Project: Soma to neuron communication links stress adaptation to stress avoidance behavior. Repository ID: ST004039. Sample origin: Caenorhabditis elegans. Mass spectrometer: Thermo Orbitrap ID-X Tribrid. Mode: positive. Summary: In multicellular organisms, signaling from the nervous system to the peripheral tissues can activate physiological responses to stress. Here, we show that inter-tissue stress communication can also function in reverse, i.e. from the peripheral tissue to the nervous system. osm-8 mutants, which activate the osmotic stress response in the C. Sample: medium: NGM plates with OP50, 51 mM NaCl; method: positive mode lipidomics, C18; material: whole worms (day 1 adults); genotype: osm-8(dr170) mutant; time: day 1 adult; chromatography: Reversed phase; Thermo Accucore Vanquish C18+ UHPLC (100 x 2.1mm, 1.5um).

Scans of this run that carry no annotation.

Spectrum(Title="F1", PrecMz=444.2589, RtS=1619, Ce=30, mz_values=np.array([188.8152,158.9692,88.1119,62.9960]), intensity_values=np.array([0.44,0.41,1.00,0.43]))

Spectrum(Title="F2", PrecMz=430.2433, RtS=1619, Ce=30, mz_values=np.array([381.1501,128.3231,88.1121,74.0963,66.7423]), intensity_values=np.array([0.37,0.36,1.00,0.46,0.37]))

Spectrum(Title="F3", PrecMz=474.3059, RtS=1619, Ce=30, mz_values=np.array([338.4765,254.1686,93.2683,88.1116,59.0604]), intensity_values=np.array([0.61,0.65,0.55,0.95,1.00]))

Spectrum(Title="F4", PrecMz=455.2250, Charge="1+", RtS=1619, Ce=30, mz_values=np.array([447.6987,319.0767,273.8399,120.0391]), intensity_values=np.array([1.00,0.81,0.89,0.82]))

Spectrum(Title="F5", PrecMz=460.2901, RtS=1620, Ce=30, mz_values=np.array([274.1097,190.2301,119.0850,88.1119,84.0119,59.0604]), intensity_values=np.array([0.51,0.43,0.68,1.00,0.49,0.76]))

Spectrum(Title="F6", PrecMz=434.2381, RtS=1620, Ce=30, mz_values=np.array([250.6178,191.4201,113.6606,113.0605,99.0437,88.1118,85.5914,58.1370]), intensity_values=np.array([0.54,0.55,0.61,0.56,0.61,1.00,0.67,0.63]))

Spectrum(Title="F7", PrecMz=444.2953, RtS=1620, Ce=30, mz_values=np.array([88.1119,84.0327,58.5076]), intensity_values=np.array([1.00,0.37,0.35]))

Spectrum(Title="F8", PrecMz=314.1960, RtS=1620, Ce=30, mz_values=np.array([291.4724,222.6808,149.4977,105.3496,101.0676,96.2422,94.5953,66.6618]), intensity_values=np.array([0.80,0.91,1.00,0.78,0.80,0.82,0.81,0.84]))

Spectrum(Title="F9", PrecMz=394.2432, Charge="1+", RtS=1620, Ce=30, mz_values=np.array([88.1119]), intensity_values=np.array([1.00]))

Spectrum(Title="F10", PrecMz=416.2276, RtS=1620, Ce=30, mz_values=np.array([185.3227,114.4412,88.1119,85.7673,79.3487,67.2767,66.5478,66.4762,59.0604,55.8739]), intensity_values=np.array([0.37,0.35,1.00,0.35,0.36,0.36,0.35,0.38,0.36,0.35]))

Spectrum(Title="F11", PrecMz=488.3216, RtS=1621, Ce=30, mz_values=np.array([329.2482,279.3493,88.1120]), intensity_values=np.array([0.52,0.44,1.00]))

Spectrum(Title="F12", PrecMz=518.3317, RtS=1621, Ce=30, mz_values=np.array([429.7234,184.9720,89.9034,73.0971]), intensity_values=np.array([1.00,0.94,0.99,0.93]))

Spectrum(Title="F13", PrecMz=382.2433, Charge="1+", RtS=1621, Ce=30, mz_values=np.array([308.7506,254.1164,233.1845,138.9332,135.8297,129.0606,70.8883,58.9274]), intensity_values=np.array([0.73,0.83,0.76,0.77,0.72,0.68,0.89,1.00]))

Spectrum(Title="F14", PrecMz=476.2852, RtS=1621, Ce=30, mz_values=np.array([381.6208,247.7056,119.2853,101.0483,88.1120,87.9122,80.6646,72.4120]), intensity_values=np.array([0.79,0.97,1.00,0.79,0.90,0.88,0.81,0.86]))

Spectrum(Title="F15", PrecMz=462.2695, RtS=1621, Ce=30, mz_values=np.array([277.7566,228.8460,174.9990,139.1111,102.1285,101.0599,99.0811,88.1118,59.0601]), intensity_values=np.array([0.51,0.55,0.42,0.43,0.49,0.55,0.43,1.00,0.59]))

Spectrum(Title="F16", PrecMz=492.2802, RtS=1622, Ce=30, mz_values=np.array([302.4097,211.3514,134.5444,107.5274,97.0650,88.1122,59.0604,52.6554]), intensity_values=np.array([0.47,0.55,0.56,0.49,0.72,0.60,1.00,0.51]))

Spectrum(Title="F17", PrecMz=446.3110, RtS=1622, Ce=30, mz_values=np.array([307.0379,166.1981,124.8760,108.8989,88.1120,59.0604]), intensity_values=np.array([0.27,0.25,0.25,0.28,1.00,0.26]))

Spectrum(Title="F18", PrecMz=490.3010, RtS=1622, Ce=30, mz_values=np.array([243.9618,154.2145,117.3288,88.1121,59.0609]), intensity_values=np.array([0.32,0.34,0.40,1.00,0.40]))

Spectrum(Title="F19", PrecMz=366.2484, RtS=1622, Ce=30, mz_values=np.array([242.1835,97.9405,67.9264,61.0616]), intensity_values=np.array([1.00,0.91,0.91,0.91]))

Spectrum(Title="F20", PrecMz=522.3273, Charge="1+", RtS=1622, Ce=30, mz_values=np.array([440.0417,377.8425,154.0640,124.0058,99.0443,97.0645,60.0848]), intensity_values=np.array([0.90,1.00,0.83,0.79,0.95,0.88,0.70]))

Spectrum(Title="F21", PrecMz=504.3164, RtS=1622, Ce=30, mz_values=np.array([241.1741,182.1798,163.1089,123.0796,102.1276,88.1124,59.0602]), intensity_values=np.array([0.66,0.67,0.62,0.94,0.67,0.77,1.00]))

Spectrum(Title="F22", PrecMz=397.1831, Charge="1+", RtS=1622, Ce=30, mz_values=np.array([324.5516,304.5402,58.5311,53.1166]), intensity_values=np.array([0.93,1.00,0.88,0.98]))

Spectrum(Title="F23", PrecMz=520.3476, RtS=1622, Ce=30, mz_values=np.array([101.0604,99.9906,88.1119,59.0603]), intensity_values=np.array([0.57,0.55,0.94,1.00]))

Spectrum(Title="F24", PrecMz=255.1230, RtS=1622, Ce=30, mz_values=np.array([158.1231,143.9027,137.0955,111.0437,101.1150,97.0645,58.9445]), intensity_values=np.array([0.83,0.66,1.00,0.99,0.81,0.77,0.65]))

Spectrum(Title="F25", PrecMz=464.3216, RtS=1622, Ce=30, mz_values=np.array([444.1166,123.0798,102.1269,99.0445,97.0647,88.1124]), intensity_values=np.array([0.75,0.83,0.78,0.71,1.00,0.96]))

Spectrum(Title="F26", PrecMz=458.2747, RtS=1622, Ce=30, mz_values=np.array([343.1512,148.0294,88.1122,65.0684,58.0338]), intensity_values=np.array([0.47,0.45,1.00,0.45,0.38]))

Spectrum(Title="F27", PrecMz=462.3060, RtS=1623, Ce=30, mz_values=np.array([151.1788,123.0799,102.1278,102.1066,99.0444,97.0646,88.1121,59.0604]), intensity_values=np.array([0.54,0.53,0.78,0.50,0.56,0.70,1.00,0.50]))

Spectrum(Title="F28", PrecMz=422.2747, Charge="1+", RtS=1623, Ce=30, mz_values=np.array([375.4210,262.2510,241.1003,218.7712,59.0604]), intensity_values=np.array([0.70,0.61,0.58,0.60,1.00]))

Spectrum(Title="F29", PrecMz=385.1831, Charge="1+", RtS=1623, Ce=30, mz_values=np.array([323.4387,109.0648,101.6005,70.5010,62.0829,61.4309]), intensity_values=np.array([0.46,1.00,0.51,0.53,0.45,0.47]))

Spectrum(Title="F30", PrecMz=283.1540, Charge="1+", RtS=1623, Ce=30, mz_values=np.array([283.1515,125.1364,104.9921,66.9454,55.9594]), intensity_values=np.array([1.00,0.47,0.84,0.50,0.44]))

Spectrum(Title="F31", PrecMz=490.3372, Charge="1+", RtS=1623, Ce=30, mz_values=np.array([440.4882,424.8341,405.0869,250.9952,88.1121,59.0604]), intensity_values=np.array([0.38,0.36,0.36,0.38,1.00,0.33]))

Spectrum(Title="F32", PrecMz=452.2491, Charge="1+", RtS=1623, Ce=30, mz_values=np.array([204.2165,114.1182,64.4547,60.2891,51.6562,50.4557]), intensity_values=np.array([0.83,0.83,0.81,1.00,0.81,0.89]))

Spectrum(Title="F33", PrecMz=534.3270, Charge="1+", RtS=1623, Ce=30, mz_values=np.array([149.1026,112.9796,99.0434,97.0644,88.1119,75.0502,59.0604]), intensity_values=np.array([0.67,0.61,0.65,0.70,1.00,0.71,0.81]))

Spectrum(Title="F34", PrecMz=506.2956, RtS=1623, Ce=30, mz_values=np.array([486.8790,99.0437,97.0646,88.1120]), intensity_values=np.array([0.33,0.50,0.61,1.00]))

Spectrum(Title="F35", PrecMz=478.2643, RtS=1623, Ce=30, mz_values=np.array([320.3401,295.0001,115.0748,112.9535,97.0643,87.9873,81.0312,59.0604]), intensity_values=np.array([0.76,0.83,1.00,0.82,0.84,0.85,0.71,0.77]))

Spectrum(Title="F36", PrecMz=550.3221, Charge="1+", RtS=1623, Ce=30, mz_values=np.array([348.0984,113.0590,89.9119,88.1123,74.0961,59.0604]), intensity_values=np.array([0.83,0.75,0.67,0.81,1.00,0.91]))

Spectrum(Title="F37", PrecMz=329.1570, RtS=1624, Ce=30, mz_values=np.array([329.1561,116.7505,93.2016,82.2190,75.2633,59.3161,51.5152]), intensity_values=np.array([1.00,0.71,0.81,0.76,0.69,0.80,0.76]))

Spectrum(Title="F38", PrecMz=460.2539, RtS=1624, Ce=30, mz_values=np.array([419.1038,278.2659,119.0855,88.1118,84.9494,59.0605]), intensity_values=np.array([0.50,0.48,0.61,1.00,0.50,0.84]))

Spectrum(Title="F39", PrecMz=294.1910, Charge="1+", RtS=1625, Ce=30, mz_values=np.array([263.1882,157.9322,151.9659,135.1708,61.0214,51.9455]), intensity_values=np.array([1.00,0.88,0.89,0.75,0.79,0.84]))

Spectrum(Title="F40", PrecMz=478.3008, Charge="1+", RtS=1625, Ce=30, mz_values=np.array([169.0867,155.8819,115.0752,99.0439,97.0648,88.1123,59.0603]), intensity_values=np.array([0.50,0.43,0.60,0.58,0.64,0.48,1.00]))

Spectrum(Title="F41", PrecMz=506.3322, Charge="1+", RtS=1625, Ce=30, mz_values=np.array([192.0307,155.1019,123.0804,113.0602,99.0441,88.1120,59.0604]), intensity_values=np.array([0.34,0.30,0.37,0.36,0.36,1.00,0.42]))

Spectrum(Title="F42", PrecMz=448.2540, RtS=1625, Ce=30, mz_values=np.array([124.4764,123.0798,105.4875,101.5981,99.0440,88.1118,71.8573,54.2264,52.2583]), intensity_values=np.array([0.20,0.19,0.19,0.18,0.25,1.00,0.21,0.21,0.27]))

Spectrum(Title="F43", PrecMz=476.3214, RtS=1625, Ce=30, mz_values=np.array([303.2689,120.1050,99.0455,97.0647,94.0278,88.1117]), intensity_values=np.array([0.60,0.77,0.57,0.71,0.57,1.00]))

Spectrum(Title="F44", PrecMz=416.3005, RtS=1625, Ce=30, mz_values=np.array([400.7188,259.3159,173.1784,140.1304,88.1120,59.0605]), intensity_values=np.array([0.30,0.33,0.38,0.27,1.00,0.30]))

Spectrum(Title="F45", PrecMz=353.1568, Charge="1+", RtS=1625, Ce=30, mz_values=np.array([288.3798,271.4977,224.6155,204.0443,107.2428,80.2928,76.5059]), intensity_values=np.array([0.96,0.94,0.92,1.00,0.86,0.85,0.86]))

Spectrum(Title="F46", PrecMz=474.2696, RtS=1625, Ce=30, mz_values=np.array([320.9482,225.0688,165.9947,123.0800,115.9735,88.1116,59.0605]), intensity_values=np.array([0.59,0.60,0.57,0.74,0.61,1.00,0.65]))

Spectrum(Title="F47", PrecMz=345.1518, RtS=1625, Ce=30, mz_values=np.array([178.8354,107.1175,104.9928,96.1207,66.0401,59.0604]), intensity_values=np.array([0.52,0.55,0.61,0.58,0.65,1.00]))

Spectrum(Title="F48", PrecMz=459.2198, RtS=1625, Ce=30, mz_values=np.array([447.8330,252.1453,90.5260,59.0603,58.0950]), intensity_values=np.array([0.59,0.62,0.58,1.00,0.58]))

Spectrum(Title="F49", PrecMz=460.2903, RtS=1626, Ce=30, mz_values=np.array([293.9197,119.0857,88.1121,60.9140]), intensity_values=np.array([0.54,0.70,1.00,0.54]))

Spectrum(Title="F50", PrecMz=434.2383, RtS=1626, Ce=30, mz_values=np.array([300.5554,291.6041,88.1122,74.0966,69.6255,64.6512,59.0036]), intensity_values=np.array([0.41,0.47,1.00,0.68,0.40,0.46,0.47]))

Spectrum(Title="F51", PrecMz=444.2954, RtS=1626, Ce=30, mz_values=np.array([144.2960,137.1598,119.8846,88.1119,74.5907,70.2294,69.7457,53.2116]), intensity_values=np.array([0.54,0.47,0.44,1.00,0.49,0.50,0.62,0.49]))

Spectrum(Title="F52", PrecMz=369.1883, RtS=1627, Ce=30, mz_values=np.array([209.0786,147.6703,112.7324,111.5205,88.1121,65.7312,53.6934]), intensity_values=np.array([1.00,0.55,0.50,0.47,0.69,0.47,0.45]))

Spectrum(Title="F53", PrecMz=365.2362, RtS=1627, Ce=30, mz_values=np.array([229.2824,222.5522,218.6747,113.6487,107.5603,91.1014,62.2686,59.0601]), intensity_values=np.array([0.79,0.80,0.84,0.78,0.90,0.77,0.91,1.00]))

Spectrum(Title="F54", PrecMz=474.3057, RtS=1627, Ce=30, mz_values=np.array([337.8921,213.8154,168.9776,159.9865,88.1115]), intensity_values=np.array([0.35,0.41,0.41,0.42,1.00]))

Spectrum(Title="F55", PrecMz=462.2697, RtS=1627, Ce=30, mz_values=np.array([353.1365,249.0028,246.2938,166.1546,102.1278,99.0441,97.0652,88.1122,64.0785]), intensity_values=np.array([0.44,0.48,0.51,0.49,0.58,0.56,0.54,1.00,0.49]))

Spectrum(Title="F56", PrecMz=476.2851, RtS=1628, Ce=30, mz_values=np.array([372.9242,169.0854,102.9326,88.1118,59.0602]), intensity_values=np.array([0.51,0.57,0.54,1.00,0.71]))

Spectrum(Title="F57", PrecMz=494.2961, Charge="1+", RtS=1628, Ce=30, mz_values=np.array([444.0230,364.3534,119.0163,99.0441,93.0797,84.9504,59.0604]), intensity_values=np.array([0.78,0.80,0.76,1.00,0.71,0.67,0.97]))

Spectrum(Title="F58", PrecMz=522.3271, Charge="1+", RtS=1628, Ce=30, mz_values=np.array([310.0359,111.0812,99.0441,97.0651,88.1119]), intensity_values=np.array([0.57,0.57,1.00,0.67,0.84]))

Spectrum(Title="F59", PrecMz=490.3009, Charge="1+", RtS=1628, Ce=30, mz_values=np.array([123.0802,97.9169,97.0658,95.0852,88.1120]), intensity_values=np.array([0.48,0.40,0.35,0.34,1.00]))

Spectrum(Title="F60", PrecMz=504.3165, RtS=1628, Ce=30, mz_values=np.array([423.8394,367.9918,291.7299,123.0804,88.1118]), intensity_values=np.array([0.51,0.51,0.53,0.83,1.00]))

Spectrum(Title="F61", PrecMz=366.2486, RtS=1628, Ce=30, mz_values=np.array([276.1532,244.1169,241.0282,97.9231]), intensity_values=np.array([0.94,0.94,1.00,0.86]))

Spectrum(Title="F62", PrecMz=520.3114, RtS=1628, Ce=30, mz_values=np.array([97.0649,78.4454,65.5779,59.0602]), intensity_values=np.array([0.92,0.77,0.69,1.00]))

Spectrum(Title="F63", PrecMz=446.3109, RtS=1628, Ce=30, mz_values=np.array([276.7567,188.2888,148.4138,88.1121,76.8050,59.0603,54.4580]), intensity_values=np.array([0.30,0.26,0.23,1.00,0.24,0.36,0.24]))

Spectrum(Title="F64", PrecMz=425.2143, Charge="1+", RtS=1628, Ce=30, mz_values=np.array([313.6339]), intensity_values=np.array([1.00]))

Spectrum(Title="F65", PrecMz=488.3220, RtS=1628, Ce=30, mz_values=np.array([457.4445,249.2143,239.7893,97.0649,88.1119,74.0743]), intensity_values=np.array([0.42,0.34,0.32,0.46,1.00,0.40]))

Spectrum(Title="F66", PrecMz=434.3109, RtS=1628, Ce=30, mz_values=np.array([428.9884,405.4897,358.3206,180.9790,99.0440,88.1119,77.9678,74.0965]), intensity_values=np.array([0.73,0.62,0.63,0.59,0.80,1.00,0.54,0.67]))

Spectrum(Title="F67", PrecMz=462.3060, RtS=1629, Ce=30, mz_values=np.array([338.0103,271.2288,125.0957,99.0439,97.0647,88.1120]), intensity_values=np.array([0.29,0.30,0.26,0.37,0.48,1.00]))

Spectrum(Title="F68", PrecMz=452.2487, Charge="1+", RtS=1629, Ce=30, mz_values=np.array([294.3367,236.6084,103.8686,93.9578,82.3687,68.2413,57.6393]), intensity_values=np.array([0.87,0.82,0.95,0.83,0.90,1.00,0.89]))

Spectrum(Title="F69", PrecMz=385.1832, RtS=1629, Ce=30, mz_values=np.array([148.9456,123.0416,97.0650,75.0592]), intensity_values=np.array([0.45,1.00,0.70,0.41]))

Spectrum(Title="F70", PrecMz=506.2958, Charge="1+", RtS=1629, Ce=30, mz_values=np.array([443.2377,395.8329,231.1810,123.0812,99.0436,88.1120,65.9818]), intensity_values=np.array([0.38,0.35,0.33,0.40,0.37,1.00,0.39]))

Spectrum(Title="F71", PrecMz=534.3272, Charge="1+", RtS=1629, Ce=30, mz_values=np.array([428.2393,196.6304,156.8584,138.4965,83.6901]), intensity_values=np.array([0.95,0.99,1.00,0.91,0.89]))

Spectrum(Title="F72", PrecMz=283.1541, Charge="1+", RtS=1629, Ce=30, mz_values=np.array([283.1514,185.9029,104.9924]), intensity_values=np.array([1.00,0.59,0.82]))

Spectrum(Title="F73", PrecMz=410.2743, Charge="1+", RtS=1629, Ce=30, mz_values=np.array([171.0668,97.0643,94.5420,94.3099,85.6463,80.6904,69.8983,68.8633]), intensity_values=np.array([0.99,1.00,0.92,0.85,0.86,0.99,0.88,0.81]))

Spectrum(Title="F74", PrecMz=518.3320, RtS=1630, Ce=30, mz_values=np.array([473.7314,352.6960,265.9509,88.1119,59.0604]), intensity_values=np.array([0.50,0.63,0.49,1.00,0.49]))

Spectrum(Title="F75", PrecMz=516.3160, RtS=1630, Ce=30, mz_values=np.array([258.4958,166.5508,127.5913,120.1654,99.3030,71.5124,68.9422,59.1655]), intensity_values=np.array([0.99,0.91,0.87,1.00,0.86,0.85,0.85,0.98]))

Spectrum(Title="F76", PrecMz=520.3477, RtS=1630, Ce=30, mz_values=np.array([417.9205,237.9182,97.0640,88.1120,59.0603]), intensity_values=np.array([0.61,0.70,0.89,1.00,0.80]))

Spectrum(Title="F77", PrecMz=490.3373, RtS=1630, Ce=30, mz_values=np.array([203.2051,123.0800,97.0647,88.1121,59.0604]), intensity_values=np.array([0.28,0.36,0.28,1.00,0.50]))

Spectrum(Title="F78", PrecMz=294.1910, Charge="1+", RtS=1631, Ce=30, mz_values=np.array([266.4549,53.2415,51.8914]), intensity_values=np.array([1.00,0.77,0.82]))

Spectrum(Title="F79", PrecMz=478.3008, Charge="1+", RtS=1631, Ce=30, mz_values=np.array([271.0106,101.0597,97.0648,59.0603]), intensity_values=np.array([0.70,0.86,0.73,1.00]))

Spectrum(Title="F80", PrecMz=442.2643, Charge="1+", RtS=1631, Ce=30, mz_values=np.array([357.4706,229.5685,121.8946,62.5772,52.9266,50.6777]), intensity_values=np.array([0.85,0.95,1.00,0.83,0.73,0.84]))

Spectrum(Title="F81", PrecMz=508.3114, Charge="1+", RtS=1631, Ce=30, mz_values=np.array([493.8527,492.3427,459.6649,88.1120]), intensity_values=np.array([0.84,0.74,0.85,1.00]))

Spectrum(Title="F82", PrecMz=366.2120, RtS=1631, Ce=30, mz_values=np.array([177.1788,169.0259,155.0903,142.1103,127.0706,123.1634]), intensity_values=np.array([0.96,1.00,0.93,0.87,0.94,0.86]))

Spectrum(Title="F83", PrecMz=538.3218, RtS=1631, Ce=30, mz_values=np.array([373.7635,262.4920,245.2994,133.8761,102.2857,101.6075,78.2297,77.1291]), intensity_values=np.array([0.83,1.00,0.82,0.94,0.89,0.78,0.88,0.80]))

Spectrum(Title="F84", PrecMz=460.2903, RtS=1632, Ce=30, mz_values=np.array([344.1531,329.1494,240.1552,151.0734,119.0861,97.0912,94.8663,91.0721,88.1122,59.0603]), intensity_values=np.array([0.34,0.35,0.29,0.35,0.40,0.32,0.28,0.27,1.00,0.37]))

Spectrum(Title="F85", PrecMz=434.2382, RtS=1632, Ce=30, mz_values=np.array([217.9610,215.1268,97.0650,88.1119,59.0605]), intensity_values=np.array([0.59,0.52,0.66,1.00,0.89]))

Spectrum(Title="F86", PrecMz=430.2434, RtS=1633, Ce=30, mz_values=np.array([285.0510,91.6509,90.9825,88.1121]), intensity_values=np.array([0.42,0.49,0.40,1.00]))

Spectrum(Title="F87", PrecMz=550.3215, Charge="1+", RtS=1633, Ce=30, mz_values=np.array([399.9186,283.8415]), intensity_values=np.array([1.00,0.97]))

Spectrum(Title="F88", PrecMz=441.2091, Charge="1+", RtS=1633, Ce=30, mz_values=np.array([416.3650,406.4905,404.4710,278.7452,114.9576]), intensity_values=np.array([0.94,0.89,0.86,0.94,1.00]))

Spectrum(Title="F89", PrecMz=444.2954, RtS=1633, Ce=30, mz_values=np.array([381.1373,163.9702,123.0805,88.1120,74.0963]), intensity_values=np.array([0.36,0.32,0.42,1.00,0.42]))

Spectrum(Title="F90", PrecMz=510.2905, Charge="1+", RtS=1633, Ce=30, mz_values=np.array([212.1450,162.1560,101.0592,54.9609]), intensity_values=np.array([1.00,0.82,0.78,0.71]))

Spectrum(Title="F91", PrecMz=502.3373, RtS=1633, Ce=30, mz_values=np.array([298.2173,166.7802,123.0800,112.6293,88.1120,67.7673,58.4308]), intensity_values=np.array([0.31,0.35,0.36,0.38,1.00,0.39,0.37]))
